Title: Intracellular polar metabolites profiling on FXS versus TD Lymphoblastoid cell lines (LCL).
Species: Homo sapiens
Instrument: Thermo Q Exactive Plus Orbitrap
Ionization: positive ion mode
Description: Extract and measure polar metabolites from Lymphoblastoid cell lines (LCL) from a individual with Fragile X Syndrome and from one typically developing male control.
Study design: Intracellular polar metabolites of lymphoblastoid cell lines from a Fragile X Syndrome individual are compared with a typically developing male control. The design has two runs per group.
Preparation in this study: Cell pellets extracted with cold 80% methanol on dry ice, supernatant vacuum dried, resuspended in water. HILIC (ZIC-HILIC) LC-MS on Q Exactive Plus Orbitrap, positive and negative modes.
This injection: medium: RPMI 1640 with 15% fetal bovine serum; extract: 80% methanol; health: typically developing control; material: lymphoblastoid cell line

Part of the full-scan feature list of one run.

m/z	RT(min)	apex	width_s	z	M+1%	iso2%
129.139	9.25	6.1e4	16	-	-	-
371.036	9.25	5.5e4	6	-	-	-
212.085	9.25	5.4e4	22	-	-	-
146.165	9.25	4.7e4	6	-	-	-
198.124	9.25	4.7e4	22	-	-	-
104.092	9.25	4.3e4	10	-	-	-
570.457	9.25	4.1e4	19	-	-	-
302.196	9.25	2.7e4	13	-	-	-
177.127	9.25	2.6e4	14	-	-	-
223.169	9.25	2.3e4	14	-	-	-
78.034	9.25	2.3e4	16	-	-	-
105.104	9.27	1.9e5	16	-	-	-
104.112	9.27	1.6e5	13	-	-	-
104.115	9.27	9.9e4	10	-	-	-
246.048	9.27	8.9e4	6	-	-	-
220.004	9.27	5.9e4	9	-	-	-
104.074	9.27	5.6e4	17	-	-	-
131.082	9.27	5.5e4	66	-	-	-
89.060	9.27	4.5e4	55	-	-	-
185.117	9.27	3.5e4	20	-	-	-
146.092	9.27	3.4e4	32	-	-	-
417.377	9.27	3.2e4	9	-	-	-
97.065	9.27	3.2e4	22	-	-	-
147.081	9.27	2.7e4	23	-	-	-
147.113	9.27	2.7e4	16	-	-	-
133.105	9.27	2.6e4	27	-	-	-
305.027	9.30	2.7e5	9	-	-	-
327.009	9.30	9.9e4	7	-	-	-
490.073	9.30	7.6e4	6	-	-	-
446.047	9.30	6.8e4	6	-	-	-
120.966	9.30	5.7e4	16	-	-	-
126.103	9.30	2.8e4	14	-	-	-
349.054	9.32	3.6e5	13	1	14	-
231.097	9.32	3.3e5	13	-	-	-
137.046	9.32	1.8e5	20	-	-	-
205.035	9.32	1.2e5	14	-	-	-
299.970	9.32	4.8e4	6	-	-	-
183.102	9.32	4.3e4	47	-	-	-
159.116	9.32	3.0e4	20	-	-	-
424.064	9.34	1.3e5	9	-	-	-
